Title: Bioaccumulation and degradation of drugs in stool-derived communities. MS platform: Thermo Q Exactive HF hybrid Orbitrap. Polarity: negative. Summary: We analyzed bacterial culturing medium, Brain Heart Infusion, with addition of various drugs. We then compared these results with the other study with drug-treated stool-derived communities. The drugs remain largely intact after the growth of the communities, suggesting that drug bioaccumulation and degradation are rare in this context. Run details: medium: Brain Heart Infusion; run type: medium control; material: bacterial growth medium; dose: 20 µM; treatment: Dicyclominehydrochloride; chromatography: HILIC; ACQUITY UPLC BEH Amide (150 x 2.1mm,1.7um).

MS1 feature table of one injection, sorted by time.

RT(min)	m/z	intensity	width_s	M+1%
1.40	202.018	3.0e5	8	-
1.40	316.151	2.5e5	6	-
1.40	406.162	2.4e5	8	-
1.40	489.200	2.4e5	7	-
1.40	293.076	2.4e5	5	-
1.40	361.125	2.2e5	4	-
1.40	227.165	2.1e5	3	-
1.41	61.987	7.6e5	9	-
1.41	222.974	5.3e5	12	-
1.41	114.019	4.9e5	8	-
1.41	267.109	4.3e5	9	-
1.41	247.044	3.1e5	15	-
1.41	332.021	2.8e5	9	-
1.41	436.184	2.7e5	5	-
1.41	338.110	2.4e5	7	-
1.41	226.995	2.0e5	26	-
1.41	306.120	2.0e5	6	-
1.41	213.088	1.9e5	11	-
1.41	358.199	1.9e5	9	-
1.41	466.147	1.6e5	5	-
1.41	248.078	1.4e5	9	-
1.41	146.987	1.3e5	15	-
1.41	540.210	1.3e5	2	-
1.41	395.146	1.3e5	7	-
1.41	159.046	5.7e5	12	-
1.41	201.088	5.4e5	8	17
1.41	167.001	4.1e5	7	-
1.41	313.141	3.8e5	5	-
1.41	359.146	3.2e5	5	-
1.41	199.061	2.7e5	14	-
1.41	388.188	2.6e5	8	-
1.41	290.125	2.5e5	6	-
1.41	182.057	2.2e5	6	-
1.41	291.008	1.8e5	34	-
1.41	126.066	1.5e5	7	-
1.41	438.200	1.4e5	7	-
1.42	314.115	1.2e6	6	27
1.42	411.225	6.1e5	9	26
1.42	182.996	5.2e5	11	-
1.42	270.099	3.3e5	5	-
1.42	96.008	2.4e5	6	-
1.42	194.988	1.9e5	32	-
1.42	384.178	1.9e5	6	-
1.42	274.130	1.8e5	7	-
1.42	472.185	1.5e5	4	-
1.43	263.071	1.2e6	17	11
1.43	262.039	3.3e5	8	-
1.43	216.051	2.5e5	8	-
1.43	303.083	2.0e5	8	-
1.43	239.015	1.7e5	28	-
1.43	313.105	1.4e5	3	-
1.43	193.036	1.3e5	5	-
1.43	367.162	3.6e5	5	-
1.43	257.078	2.1e5	7	-
1.43	467.215	1.6e5	5	-
1.43	336.130	1.5e5	7	-
1.43	201.038	1.4e5	9	-
1.43	158.050	1.3e5	12	-
1.43	289.039	1.3e5	11	-
1.44	246.065	1.8e5	7	-
1.44	391.136	1.6e5	7	-
1.44	373.162	1.5e5	4	-
1.44	408.145	1.3e5	4	-
1.45	215.973	2.7e5	13	-
1.45	125.046	8.9e5	7	-
1.45	133.045	4.2e5	3	-
1.45	257.097	2.3e5	8	-
1.45	256.838	2.1e5	16	-
1.45	156.059	2.1e5	5	-
1.45	133.040	1.7e5	2	-
1.45	157.061	1.6e5	8	-
1.46	100.933	1.0e6	10	-
1.46	246.088	5.1e5	7	18
1.46	156.103	3.8e5	3	-
1.46	156.032	3.5e5	2	-
1.46	369.130	3.5e5	4	-
1.46	198.060	2.5e5	5	-
1.46	112.964	1.8e5	6	-
1.46	410.160	1.8e5	3	-
1.46	339.123	1.7e5	5	-
1.46	151.051	1.4e5	8	-
1.47	144.923	7.0e5	33	-
1.47	133.057	2.5e5	7	-
1.47	398.193	2.3e5	7	-
1.47	203.082	2.2e5	7	-
1.47	298.104	1.6e5	5	-
1.48	213.059	4.1e5	6	-
1.48	350.146	1.3e5	7	-
1.48	156.075	1.3e5	6	-
1.48	133.022	9.1e5	6	-
1.48	133.079	5.8e5	13	-
1.48	248.033	5.3e5	5	-
1.48	152.035	2.8e5	6	-
1.48	133.056	2.2e5	3	-
1.49	454.183	6.1e5	5	23
1.49	346.115	4.3e5	6	-
1.49	300.073	2.4e5	5	-
1.49	218.026	1.7e5	7	-
1.49	250.030	1.7e5	5	-
1.49	168.102	1.3e5	9	-
1.50	115.920	9.0e5	6	-
1.50	119.034	7.6e5	3	-
1.50	326.050	4.5e5	5	-
1.50	258.062	4.4e5	5	-
1.50	310.120	4.0e5	9	-
1.50	176.082	2.8e5	9	-
1.50	232.975	1.9e5	13	-
1.50	196.072	5.2e5	7	-
1.50	316.107	4.5e5	7	-
1.50	248.023	4.4e5	7	-
1.50	311.169	1.8e5	9	-
1.51	198.077	1.5e5	17	-
1.51	296.042	1.4e5	6	-
1.51	186.023	1.3e5	7	-
1.52	333.083	2.6e5	8	-
1.52	87.022	1.6e5	12	-
1.52	183.041	1.6e5	9	-
1.52	303.027	1.3e5	6	-
1.53	301.012	1.4e5	26	-
1.53	188.998	1.3e5	23	-
1.53	204.993	1.3e5	11	-
1.53	264.088	2.3e5	6	-
1.53	179.034	1.8e5	11	-
1.53	305.216	1.7e5	10	-
1.53	245.045	1.6e5	8	-
1.53	270.110	1.3e5	7	-
1.54	424.176	8.2e5	6	16
1.54	270.066	4.4e5	7	-
1.54	200.056	3.5e5	6	-
1.54	241.054	3.4e5	2	-
1.54	342.027	1.6e5	6	-
1.54	329.097	1.5e5	5	-
1.54	112.981	1.4e5	5	-
1.54	430.220	1.4e5	8	-
1.55	214.108	2.7e5	13	-
1.55	252.948	2.2e5	28	-
1.55	224.104	2.2e5	8	-
1.55	460.230	1.4e5	15	-
1.55	189.033	9.5e5	6	7
1.55	128.071	4.0e5	11	-
1.55	241.191	3.5e5	5	17
1.55	277.184	2.7e5	8	-
1.55	184.043	2.6e5	7	-
1.55	291.200	2.4e5	6	-
1.55	155.046	1.9e5	7	-
1.55	271.021	1.5e5	15	-
1.55	362.092	1.4e5	8	-
1.55	232.939	1.3e5	12	-
1.56	119.028	1.5e5	4	-
1.57	172.061	1.2e6	8	-
1.57	133.022	5.9e5	3	-
1.57	302.092	4.7e5	3	-
1.57	112.962	3.2e5	10	-
1.57	376.181	2.9e5	11	-
1.57	357.080	1.6e5	6	-
1.57	348.076	1.5e5	4	-
1.58	215.103	7.3e5	11	-
1.58	414.188	3.1e5	7	-
1.58	470.160	2.5e5	7	27
1.58	500.225	1.8e5	7	-
1.58	431.161	1.8e5	4	-
1.58	80.964	1.5e5	10	-
1.58	260.970	1.4e5	2	-
1.58	177.022	7.9e5	10	-
1.58	362.150	4.4e5	8	20
1.58	389.168	3.6e5	5	-
1.58	113.006	3.2e5	2	-
1.58	321.109	3.0e5	6	30
1.58	261.079	2.9e5	5	-
1.58	181.017	2.8e5	10	-
1.58	278.099	1.6e5	9	-
1.58	155.011	1.4e5	6	-
1.59	61.987	7.6e5	4	-
1.59	236.056	5.9e5	13	14
1.59	246.067	2.6e5	3	-
1.59	522.176	1.4e5	4	-
1.59	381.116	1.3e5	9	-
1.60	239.077	8.2e5	3	-
1.60	218.960	5.6e5	5	-
1.60	233.028	3.7e5	5	-
1.60	187.022	2.1e5	7	-
1.60	189.040	2.0e5	5	-
1.60	209.066	1.6e5	13	-
1.60	261.059	1.6e5	3	-
1.60	292.997	1.4e5	3	-
1.60	160.061	9.8e5	7	-
1.60	247.063	9.5e5	4	11
1.60	101.024	7.9e5	5	-
1.60	188.056	7.8e5	13	-
1.60	241.046	4.7e5	2	-
1.60	440.166	3.1e5	12	-
1.60	159.007	2.7e5	10	-
1.60	446.215	2.5e5	3	-
1.60	383.144	2.3e5	5	-
1.60	410.134	2.0e5	4	-
1.60	263.104	1.9e5	6	-
1.60	172.020	1.5e5	4	-
1.60	461.087	1.3e5	5	-
1.61	254.089	9.0e5	4	-
1.61	393.134	7.8e5	5	17
1.61	129.019	6.5e5	8	-
1.61	478.186	3.0e5	5	-
1.61	191.001	3.0e5	7	-
1.61	147.026	2.7e5	4	-
1.61	175.061	2.5e5	6	-
1.61	80.964	2.1e5	3	-
1.61	314.136	1.9e5	16	-
1.61	403.173	1.8e5	6	-
1.61	139.006	1.8e5	7	-
1.61	174.022	1.6e5	7	-
1.61	365.024	1.5e5	7	-
1.62	61.987	7.7e5	3	-
1.62	235.926	2.6e5	36	-
1.62	107.035	2.5e5	5	-
1.62	614.287	2.1e5	4	-
1.62	364.146	2.1e5	4	-
1.62	347.146	2.1e5	5	-
1.62	134.483	1.7e5	4	-
1.62	133.611	1.6e5	4	-
1.62	653.352	1.6e5	3	-
1.62	242.175	1.6e5	5	-
1.62	240.071	1.6e5	6	-
1.62	371.146	1.3e5	4	-
1.62	379.118	1.3e5	4	-
1.62	469.230	7.0e5	5	22
1.62	325.081	6.0e5	8	15
1.62	242.117	5.9e5	5	-
1.62	268.105	5.2e5	4	-
1.62	279.093	4.6e5	5	-
1.62	133.023	4.2e5	6	-
1.62	372.160	3.8e5	6	23
1.62	222.063	3.5e5	4	-
1.62	197.042	3.4e5	5	-
1.62	127.000	3.3e5	7	-
1.62	223.020	2.8e5	18	-
1.62	527.182	2.1e5	4	-
1.62	402.188	2.0e5	4	-
1.62	339.096	1.9e5	5	-
1.62	458.178	1.6e5	3	-
1.62	242.054	1.4e5	5	-
1.62	120.814	1.4e5	3	-
1.62	359.136	1.4e5	4	-
1.62	583.172	1.4e5	3	-
1.62	236.999	1.4e5	7	-
1.62	189.059	1.3e5	3	-
1.63	197.129	1.2e6	5	11
1.63	277.096	9.3e5	9	-
1.63	60.280	7.2e5	5	-
1.63	60.279	6.6e5	5	-
1.63	180.052	6.6e5	4	-
1.63	285.055	6.0e5	4	27
1.63	341.044	4.1e5	5	-
1.63	167.055	4.1e5	5	-
1.63	505.229	3.8e5	6	-
1.63	376.174	3.8e5	4	-
1.63	374.172	2.8e5	4	-
1.63	358.162	2.7e5	4	-
1.63	313.131	2.2e5	6	-
1.63	457.231	1.8e5	8	-
1.63	120.811	1.7e5	4	-
1.63	249.019	1.4e5	4	-
1.63	315.028	1.4e5	36	-
1.63	317.007	1.4e5	8	-
1.64	140.035	4.1e5	7	-
1.64	170.023	4.1e5	5	-
1.64	220.098	4.0e5	5	-
1.64	616.299	2.2e5	3	-
1.64	285.018	1.5e5	5	-
1.64	194.988	1.4e5	5	-
1.64	96.969	1.4e5	2	-
1.64	387.050	3.5e5	5	-
1.64	395.077	2.1e5	2	-
1.64	450.189	1.5e5	4	-
1.65	111.019	9.7e5	3	-
1.65	779.292	1.5e5	3	-
1.66	208.061	4.4e5	8	-
1.66	243.045	3.2e5	5	-
1.66	332.082	3.0e5	5	-
1.66	309.107	2.8e5	6	-
1.66	273.109	2.7e5	13	-
1.66	529.125	2.5e5	3	-
1.66	237.007	2.4e5	5	-
1.66	288.109	2.0e5	6	-
1.66	121.297	1.5e5	4	-
1.66	121.299	1.3e5	3	-
1.67	289.162	5.2e5	3	-
1.67	241.055	4.1e5	4	-
1.67	135.011	3.6e5	4	-
1.67	494.122	2.4e5	4	-
1.67	253.980	1.5e5	2	-
1.67	495.118	7.4e5	4	22
1.67	518.226	3.4e5	3	-
1.67	299.034	3.3e5	4	-
1.67	570.242	2.4e5	5	-
1.67	432.126	1.8e5	4	-
1.67	232.932	1.6e5	4	-
1.67	416.131	1.4e5	3	-
1.67	153.030	1.3e5	4	-
1.68	135.060	5.0e5	2	-
1.68	471.173	3.1e5	4	-
1.68	404.131	3.0e5	4	-
1.68	421.093	2.1e5	4	-
1.68	413.183	2.0e5	7	-
1.68	453.082	1.7e5	3	-
1.68	224.005	1.6e5	8	-
1.68	232.028	1.3e5	2	-
1.69	333.094	9.0e5	4	-
1.69	60.765	6.0e5	4	-
1.69	200.056	6.0e5	5	-
1.69	379.082	4.9e5	3	-
1.69	329.020	4.0e5	4	-
1.69	311.050	3.8e5	3	-
1.69	388.993	3.3e5	4	-
1.69	459.175	2.6e5	3	-
1.69	391.136	2.5e5	3	-
1.69	360.998	2.0e5	4	-
1.69	342.987	1.2e6	3	16
1.69	110.024	8.0e5	4	-
1.69	60.766	7.5e5	4	-
1.69	452.131	5.1e5	3	-
1.69	385.089	4.3e5	3	-
1.69	503.200	3.3e5	5	-
1.69	371.071	2.1e5	3	-
1.69	361.089	2.1e5	4	-
1.69	264.063	1.6e5	3	-
1.69	66.143	1.4e5	2	-
1.69	572.258	1.3e5	4	-
1.70	327.024	1.3e6	4	-
1.70	379.101	1.2e6	2	-
1.70	347.073	1.2e6	3	10
1.70	448.158	8.1e5	3	26
1.70	339.065	6.9e5	3	-
1.70	244.059	5.0e5	4	-
1.70	72.268	4.8e5	4	-
1.70	92.024	4.7e5	4	-
1.70	405.115	4.4e5	4	-
1.70	118.040	4.3e5	5	-
1.70	72.266	4.3e5	4	-
1.70	152.035	3.7e5	4	-
1.70	381.061	3.5e5	4	-
1.70	341.040	3.1e5	3	-
1.70	389.062	2.7e5	4	-
1.70	534.294	2.5e5	6	-
1.70	421.068	2.3e5	4	-
1.70	504.184	2.1e5	3	-
1.70	173.926	2.0e5	6	-
1.70	233.154	2.0e5	36	-
1.70	363.029	1.7e5	5	-
1.70	259.094	1.7e5	7	-
1.70	496.157	1.5e5	3	-
1.70	184.958	1.3e5	3	-
1.70	89.263	1.3e5	4	-
1.71	244.082	6.8e5	8	-
1.71	260.114	6.1e5	4	-
1.71	262.039	6.0e5	5	-
1.71	518.145	5.9e5	3	-
1.71	451.067	5.3e5	3	-
1.71	136.028	5.1e5	4	-
1.71	141.019	3.5e5	4	-
1.71	245.114	3.2e5	6	-
1.71	472.104	2.4e5	2	-
1.71	296.125	2.0e5	4	-
1.71	267.010	1.9e5	11	-
1.71	182.045	1.6e5	6	-
1.71	333.018	1.5e5	3	-
1.72	322.105	7.9e5	4	-
1.72	61.987	7.5e5	5	-
1.72	435.119	7.4e5	3	-
1.72	349.127	3.8e5	2	-
1.72	493.125	2.6e5	3	-
1.72	234.956	2.4e5	3	-
1.72	489.184	2.0e5	4	-
1.72	181.036	1.9e5	4	-
1.72	171.066	1.4e5	2	-
1.72	134.053	7.3e5	9	-
1.72	82.953	7.0e5	36	-
1.72	263.071	6.0e5	5	-
1.72	169.098	6.0e5	4	-
1.72	312.078	5.8e5	4	-
1.72	567.196	5.6e5	3	26
1.72	317.978	4.4e5	3	-
1.72	402.128	3.8e5	2	-
1.72	335.111	3.7e5	3	-
1.72	273.146	3.6e5	6	-
1.72	103.003	3.0e5	11	-
1.72	347.111	2.6e5	2	-
1.72	370.100	2.6e5	3	-
1.72	292.083	2.2e5	5	-
1.72	299.016	2.0e5	18	-
1.72	244.130	2.0e5	6	-
1.72	310.552	2.0e5	4	-
1.72	235.082	1.9e5	6	-
1.72	249.019	1.7e5	6	-
1.72	617.230	1.7e5	7	-
1.72	413.025	1.5e5	6	-
1.72	303.027	1.5e5	5	-
1.72	291.083	1.3e5	4	-
1.73	188.002	1.1e6	5	-
1.73	148.043	9.0e5	5	-
1.73	476.179	7.2e5	3	15
